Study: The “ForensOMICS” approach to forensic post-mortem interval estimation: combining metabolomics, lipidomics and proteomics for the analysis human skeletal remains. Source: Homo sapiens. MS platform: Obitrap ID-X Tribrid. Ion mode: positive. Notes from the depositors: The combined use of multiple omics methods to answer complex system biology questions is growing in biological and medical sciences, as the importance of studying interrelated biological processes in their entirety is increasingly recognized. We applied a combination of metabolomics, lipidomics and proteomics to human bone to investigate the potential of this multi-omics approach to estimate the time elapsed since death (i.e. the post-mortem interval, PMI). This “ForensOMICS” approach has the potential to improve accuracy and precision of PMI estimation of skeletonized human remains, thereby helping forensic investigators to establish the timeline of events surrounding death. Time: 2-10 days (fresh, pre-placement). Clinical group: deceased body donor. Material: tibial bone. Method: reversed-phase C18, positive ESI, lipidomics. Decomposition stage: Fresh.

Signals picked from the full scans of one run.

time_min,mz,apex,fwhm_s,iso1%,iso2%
11.55,973.862,4.4e5,4,-,-
11.55,945.650,4.1e5,4,-,-
11.58,563.069,5.5e5,7,-,-
11.58,865.668,5.2e5,7,78,-
11.58,712.661,4.4e5,6,-,-
11.59,778.765,4.5e5,5,-,-
11.59,660.986,4.2e5,12,-,-
11.61,894.753,1.9e6,5,-,-
11.61,804.780,1.1e6,4,67,21
11.61,934.841,6.3e5,10,-,-
11.61,849.838,4.8e5,5,61,-
11.61,938.835,4.6e5,7,-,-
11.62,906.810,7.8e5,11,-,-
11.62,868.738,7.5e5,3,-,-
11.62,912.800,7.2e5,8,83,-
11.62,891.683,5.5e5,8,63,24
11.62,505.892,4.5e5,24,-,-
11.67,901.724,2.1e6,7,68,20
11.67,920.769,1.6e6,5,63,-
11.67,930.811,1.3e6,11,68,-
11.67,932.824,1.3e6,11,-,-
11.67,904.795,1.1e6,7,67,-
11.67,755.695,6.8e5,10,-,-
11.67,948.800,6.6e5,5,52,-
11.67,907.814,5.5e5,9,51,-
11.67,752.748,5.2e5,5,46,-
11.67,785.662,5.1e5,5,-,-
11.67,783.722,4.7e5,5,-,-
11.68,946.792,4.8e5,7,84,-
11.69,936.765,5.3e5,25,-,-
11.70,754.692,1.2e6,10,-,-
11.71,811.678,1.3e6,6,52,16
11.71,708.512,7.0e5,14,-,-
11.71,974.831,5.0e5,5,65,-
11.71,636.446,4.4e5,3,-,-
11.72,956.827,6.8e5,6,-,-
11.72,924.139,6.8e5,6,-,-
11.73,862.776,1.4e6,7,-,-
11.73,837.693,1.3e6,7,51,15
11.74,889.763,8.1e5,5,-,-
11.74,891.703,7.4e5,5,62,25
11.76,978.833,2.2e6,6,74,18
11.76,689.994,2.2e6,15,13,-
11.76,615.487,1.7e6,3,-,-
11.76,645.967,1.7e6,72,-,-
11.76,527.403,1.5e6,22,-,-
11.76,890.777,1.4e6,3,65,-
11.76,834.615,1.3e6,2,-,-
11.76,584.473,1.3e6,4,-,-
11.76,1124.823,1.2e6,2,-,-
11.76,821.570,1.2e6,2,-,-
11.76,557.445,1.2e6,2,-,-
11.76,958.841,1.0e6,13,-,-
11.76,549.918,1.0e6,12,-,-
11.76,672.526,9.6e5,2,-,-
11.76,993.748,8.8e5,2,-,-
11.76,535.902,8.8e5,8,-,-
11.76,791.593,8.1e5,2,-,-
11.76,408.369,8.1e5,6,-,-
11.76,1052.765,7.5e5,2,-,-
11.76,1081.800,7.5e5,2,-,-
11.76,1037.774,7.1e5,2,34,-
11.76,682.999,7.0e5,2,-,-
11.76,933.829,6.6e5,5,-,-
11.76,578.079,6.6e5,6,-,-
11.76,788.609,6.4e5,2,-,-
11.76,1169.853,6.3e5,2,-,-
11.76,700.628,5.8e5,12,-,-
11.76,735.023,5.5e5,3,-,-
11.76,929.741,5.4e5,7,-,-
11.76,864.764,5.4e5,2,-,-
11.76,728.659,5.4e5,12,-,-
11.76,466.411,5.3e5,23,-,-
11.76,934.805,5.3e5,5,-,-
11.76,902.627,5.1e5,4,-,-
11.76,541.450,5.1e5,6,-,-
11.76,861.670,5.1e5,6,-,-
11.76,957.829,5.0e5,10,-,-
11.76,592.420,4.8e5,17,-,-
11.76,1141.820,4.8e5,2,-,-
11.76,510.400,4.7e5,2,-,-
11.76,638.973,4.6e5,3,-,-
11.76,917.717,4.4e5,6,55,-
11.76,844.586,4.3e5,2,-,-
11.76,937.767,4.3e5,8,-,-
11.76,528.438,4.1e5,4,-,-
11.76,629.502,4.1e5,3,-,-
11.76,709.515,4.0e5,6,-,-
11.79,863.709,6.2e5,7,67,-
11.79,959.845,5.5e5,15,-,-
11.81,419.316,5.5e5,31,-,-
11.81,890.780,2.0e6,2,51,-
11.81,917.799,7.9e5,4,-,-
11.81,866.781,5.7e5,3,-,-
11.81,908.788,4.4e5,4,-,-
11.83,912.802,1.5e6,6,55,-
11.85,927.741,5.5e5,4,61,-
11.86,948.801,8.3e5,5,78,-
11.88,918.812,2.1e6,2,60,-
11.88,892.796,2.0e6,2,-,-
11.88,890.780,1.1e6,7,53,-
11.88,949.861,7.6e5,12,-,-
11.88,548.394,5.3e5,14,-,-
11.88,602.443,5.2e5,12,-,-
11.89,916.794,8.1e5,8,-,-
11.89,563.403,5.8e5,20,-,-
11.89,864.762,4.2e5,5,-,-
11.92,767.696,9.0e5,5,-,-
11.92,910.124,6.8e5,3,-,-
11.92,876.661,6.6e5,7,-,-
11.92,1096.794,6.6e5,9,-,-
11.92,620.438,5.2e5,11,-,-
11.92,728.588,5.1e5,4,-,-
11.92,432.281,5.0e5,10,-,-
11.92,607.430,4.7e5,9,-,-
11.92,438.343,4.4e5,5,-,-
11.92,857.598,1.2e6,8,-,-
11.92,1052.766,6.1e5,13,-,-
11.92,822.575,4.4e5,10,-,-
11.92,1140.819,4.2e5,8,-,-
11.92,924.640,4.0e5,3,-,-
11.93,862.783,2.3e6,4,-,-
11.93,846.830,1.6e6,4,51,-
11.93,894.810,1.6e6,4,46,-
11.93,521.457,1.4e6,4,44,-
11.93,549.488,1.3e6,7,39,-
11.93,547.472,1.2e6,8,-,-
11.93,575.503,1.1e6,7,-,-
11.93,1124.823,9.4e5,13,-,-
11.93,938.780,9.4e5,8,60,-
11.93,836.768,8.4e5,6,62,-
11.93,842.670,6.7e5,5,-,-
11.93,901.624,6.7e5,10,-,-
11.93,841.668,6.3e5,7,-,-
11.93,577.518,5.5e5,3,-,-
11.93,917.829,5.4e5,13,-,-
11.93,733.551,5.2e5,5,-,-
11.93,865.595,5.1e5,17,-,-
11.93,945.652,4.9e5,7,-,-
11.93,880.616,4.7e5,5,-,-
11.93,891.813,4.5e5,6,-,-
11.93,749.038,4.4e5,11,-,-
11.93,702.502,4.2e5,8,-,-
11.94,628.500,9.2e5,10,36,-
11.94,734.521,8.5e5,4,-,-
11.94,860.666,7.2e5,10,-,-
11.94,993.749,5.9e5,13,-,-
11.94,658.477,5.8e5,9,-,-
11.94,801.064,5.4e5,4,-,-
11.94,905.696,4.8e5,12,-,-
11.95,827.441,7.1e5,4,-,-
11.95,814.116,5.6e5,4,-,-
11.95,1080.796,1.0e6,8,-,-
11.95,712.509,9.4e5,7,-,-
11.95,822.071,9.3e5,7,-,-
11.95,923.637,6.6e5,4,-,-
11.95,793.066,3.9e5,7,-,-
11.96,845.741,1.1e6,6,-,-
11.96,836.588,8.9e5,8,-,-
11.96,853.781,8.4e5,5,-,-
11.96,839.816,7.6e5,5,-,-
11.96,771.051,6.1e5,12,-,-
11.96,800.561,5.5e5,15,-,-
11.96,827.395,5.2e5,6,-,-
11.96,815.077,4.2e5,6,-,-
11.98,839.864,8.0e5,7,-,-
11.98,840.850,5.0e5,7,-,-
11.98,391.343,4.4e5,10,-,-
11.99,778.548,6.9e5,13,-,-
12.00,800.058,1.4e6,5,-,-
12.00,867.683,7.5e5,5,-,-
12.00,791.593,5.2e5,3,-,-
12.00,576.506,5.1e5,10,-,-
12.00,548.476,4.5e5,7,-,-
12.01,888.799,1.6e6,5,-,-
12.01,880.115,1.4e6,10,-,-
12.01,1168.848,9.3e5,4,-,-
12.01,1081.800,7.1e5,3,-,-
12.01,497.425,6.9e5,5,-,-
12.01,949.723,6.8e5,3,-,-
12.01,601.519,6.5e5,4,-,-
12.01,1125.827,6.2e5,14,-,-
12.01,573.488,6.1e5,5,-,-
12.01,728.589,5.7e5,5,-,-
12.01,888.111,5.6e5,7,-,-
12.01,920.689,5.6e5,12,-,-
12.01,660.987,5.4e5,5,-,-
12.01,585.440,4.7e5,4,-,-
12.01,760.541,4.6e5,9,-,-
12.02,902.126,9.0e5,14,-,-
12.02,624.456,8.1e5,3,-,-
12.02,844.737,7.3e5,2,-,-
12.02,557.915,7.1e5,6,42,-
12.02,919.815,6.5e5,3,-,-
12.02,880.614,5.1e5,5,-,-
12.02,1097.795,4.7e5,9,-,-
12.02,578.078,4.1e5,4,-,-
12.03,865.554,6.8e5,4,-,-
12.04,872.898,6.0e5,4,-,-
12.05,943.842,5.2e5,9,57,-
12.05,946.152,4.5e5,4,-,-
12.06,855.742,5.0e5,10,48,-
12.06,893.699,8.5e5,10,58,27
12.06,890.779,4.8e5,2,-,-
12.07,940.831,1.0e6,7,64,-
12.07,916.794,5.0e5,3,-,-
12.08,858.602,7.0e5,16,-,-
12.08,884.769,5.5e5,7,68,-
12.09,948.801,9.4e5,5,89,-
12.09,783.727,8.2e5,9,-,-
12.09,734.522,8.1e5,7,-,-
12.09,1169.852,6.4e5,8,30,-
12.09,919.712,6.3e5,8,-,-
12.09,924.139,6.0e5,14,-,-
12.09,887.609,5.9e5,3,41,-
12.09,592.420,5.4e5,10,79,-
12.09,607.095,5.1e5,4,-,-
12.09,910.786,5.0e5,5,62,-
12.09,683.000,4.9e5,11,-,-
12.09,876.660,4.5e5,6,-,-
12.09,1009.743,4.4e5,4,-,-
12.10,958.843,1.4e6,7,-,-
12.10,913.799,5.0e5,5,-,-
12.10,878.640,4.7e5,7,-,-
12.10,1184.846,4.5e5,6,-,-
12.10,955.849,4.4e5,6,-,-
12.11,932.827,1.7e6,8,73,28
12.11,364.343,3.9e5,5,-,-
12.12,419.316,5.9e5,26,-,-
12.13,960.856,1.3e6,7,58,20
12.13,959.846,1.2e6,7,-,-
12.14,986.874,6.2e5,7,74,29
12.17,782.723,1.5e6,10,-,-
12.17,813.694,1.1e6,4,61,17
12.22,881.699,4.3e5,9,65,-
12.23,647.459,5.6e5,10,-,-
12.25,891.740,1.5e6,6,70,22
12.26,708.512,6.1e5,17,-,-
12.27,950.816,2.4e6,8,80,-
12.27,912.801,1.1e6,7,86,-
12.27,978.848,1.1e6,6,72,34
12.27,422.385,6.3e5,13,-,-
12.27,483.376,5.5e5,18,37,-
12.27,491.375,5.4e5,14,46,-
12.27,378.359,5.3e5,11,-,-
12.27,568.401,4.7e5,4,58,-
12.27,760.578,4.5e5,2,32,-
12.27,534.053,4.5e5,13,-,-
12.27,580.429,4.4e5,7,-,-
12.27,539.050,4.1e5,6,77,-
12.27,464.374,4.1e5,8,-,-
12.27,563.069,6.1e5,8,87,-
12.27,548.728,4.4e5,12,55,-
12.28,513.387,7.6e5,21,56,-
12.28,505.390,7.0e5,19,72,-
12.28,577.744,5.1e5,7,-,-
12.29,549.918,9.6e5,12,-,-
12.30,929.756,1.4e6,6,70,26
12.31,903.740,1.9e6,4,65,27
12.31,940.832,6.7e5,5,81,-
12.31,533.718,4.4e5,15,-,-
12.32,548.394,5.5e5,8,-,-
12.34,466.411,4.8e5,7,27,-
12.37,923.636,4.4e5,3,-,-
12.38,869.698,6.5e5,4,57,-
12.38,425.368,5.9e5,3,-,-
12.39,890.814,1.9e6,5,-,-
12.39,828.713,1.3e6,6,-,-
12.39,550.492,1.0e6,6,-,-
12.39,853.787,8.2e5,6,-,-
12.39,772.614,5.6e5,3,-,-
12.39,906.834,5.0e5,3,-,-
12.39,575.503,2.0e6,8,38,-
12.39,919.845,6.2e5,4,-,-
12.40,603.535,8.4e5,8,-,-
12.40,734.519,8.2e5,8,-,-
12.40,924.141,7.1e5,3,-,-
12.40,859.106,6.0e5,3,-,-
12.40,421.353,5.5e5,3,-,-
12.40,727.027,4.8e5,9,-,-
12.40,1141.820,4.0e5,5,-,-
12.41,688.520,2.1e6,2,-,-
12.41,746.563,2.1e6,5,41,-
12.41,827.710,2.0e6,7,-,-
12.41,571.460,1.9e6,2,-,-
12.41,814.075,1.9e6,2,68,-
12.41,549.488,1.9e6,6,-,-
12.41,483.409,1.8e6,3,-,-
12.41,835.586,1.8e6,5,-,-
12.41,799.558,1.5e6,7,-,-
12.41,623.954,1.5e6,18,-,-
12.41,770.548,1.4e6,6,-,-
12.41,857.598,1.4e6,9,-,-
12.41,834.613,1.4e6,8,-,-
12.41,992.745,1.3e6,3,-,-
12.41,496.385,1.3e6,3,-,-
12.41,777.544,1.2e6,15,-,-
12.41,1124.821,1.1e6,9,66,-
12.41,880.113,1.1e6,8,-,-
12.41,1036.773,1.1e6,8,-,-
12.41,703.539,1.1e6,3,-,-
12.41,1168.847,1.1e6,7,-,-
12.41,469.394,1.0e6,3,-,-
12.41,439.383,9.9e5,9,-,-
12.41,1052.768,9.8e5,7,-,-
12.41,1096.793,9.5e5,3,-,-
12.41,1008.738,9.2e5,5,-,-
12.41,380.338,8.9e5,9,-,-
12.41,646.469,8.1e5,14,-,-
12.41,664.462,8.0e5,10,-,-
12.41,712.510,7.7e5,7,-,-
12.41,844.086,7.7e5,6,-,-
12.41,964.713,6.7e5,13,-,-
12.41,672.488,6.2e5,7,-,-
12.41,1184.843,6.2e5,3,-,-
12.41,920.687,6.2e5,9,-,-
12.41,849.060,5.7e5,5,-,-
12.41,523.472,5.2e5,4,-,-
12.42,577.519,1.5e6,8,42,-
12.42,792.564,1.2e6,8,-,-
12.42,841.843,1.2e6,4,-,-
12.42,855.782,1.1e6,4,-,-
12.42,882.122,9.3e5,4,-,-
12.42,856.797,7.8e5,4,-,-
12.42,883.146,5.1e5,3,-,-
12.43,867.536,1.1e6,3,63,-
12.43,842.830,6.0e5,4,-,-
12.44,816.639,7.7e5,9,-,-
12.44,901.622,6.8e5,8,-,-
12.44,689.523,5.4e5,11,-,-
12.44,778.548,5.3e5,8,-,-
12.44,733.552,4.0e5,7,-,-
12.46,836.087,2.1e6,6,-,-
12.46,879.611,1.3e6,7,-,-
12.46,948.722,1.2e6,10,-,-
12.46,540.411,9.2e5,9,-,-
12.46,668.481,6.9e5,9,-,-
12.46,1169.854,5.2e5,6,-,-
12.46,658.477,4.7e5,6,-,-
12.47,951.813,5.3e5,7,-,-
12.47,1037.779,4.7e5,5,-,-
12.48,601.519,1.2e6,3,39,-
12.48,821.568,1.1e6,9,-,-
12.48,1080.795,1.1e6,11,-,-
12.48,579.928,1.0e6,5,-,-
12.48,874.478,8.0e5,4,57,-
12.48,875.120,6.7e5,5,-,-
12.48,526.395,5.7e5,10,-,-
12.48,705.014,5.2e5,5,-,-
12.48,438.343,5.0e5,5,-,-
12.48,728.588,4.4e5,4,-,-
12.49,945.856,5.8e5,4,-,-
12.51,881.747,1.4e6,14,20,-
12.52,942.846,1.1e6,8,-,-
12.52,895.714,9.1e5,9,-,-
12.53,907.763,1.1e6,6,-,-
12.56,843.583,9.0e5,3,-,-
12.56,772.615,5.6e5,19,-,-
12.56,1125.828,5.4e5,5,-,-
12.56,957.864,4.8e5,5,-,-
12.56,922.733,4.8e5,5,-,-
12.56,749.038,4.7e5,14,-,-
12.56,949.723,4.6e5,6,-,-
12.56,629.502,3.9e5,3,-,-
12.56,810.754,2.0e6,11,69,28
12.56,846.753,1.2e6,2,-,-
12.56,872.769,1.1e6,2,71,-
12.56,820.738,1.1e6,2,-,-
12.56,896.718,6.0e5,5,34,-
12.56,592.420,5.0e5,3,-,-
12.57,921.731,4.7e5,7,-,-
12.61,956.857,9.7e5,9,-,-
12.61,834.754,5.7e5,5,74,-
12.61,602.443,4.3e5,20,-,-
12.61,932.777,7.6e5,3,-,-
12.61,931.771,7.5e5,9,-,-
12.61,572.433,6.4e5,6,-,-
12.61,821.742,6.1e5,6,-,-
12.62,491.375,4.1e5,4,-,-
12.64,980.863,6.1e5,7,77,-
12.65,727.026,4.9e5,12,-,-
12.65,660.986,4.2e5,12,-,-
12.65,592.754,4.2e5,13,-,-
12.65,841.725,1.7e6,7,50,-
12.65,860.769,5.1e5,8,79,-
12.65,539.050,4.7e5,3,-,-
12.65,636.780,4.6e5,2,-,-
12.65,607.095,4.3e5,4,-,-
12.65,568.401,3.9e5,8,-,-
12.66,893.756,2.3e6,9,66,22
12.66,806.759,9.6e5,7,60,-
12.66,909.729,4.6e5,9,-,-
12.67,883.714,5.8e5,9,64,31
12.69,780.744,9.0e5,6,71,23
12.69,808.773,5.1e5,6,45,-
12.70,942.847,1.2e6,8,-,-
12.70,832.775,7.5e5,8,-,-
12.70,858.790,4.1e5,8,54,-
12.72,624.456,4.9e5,20,43,-
12.73,943.851,8.1e5,7,-,-
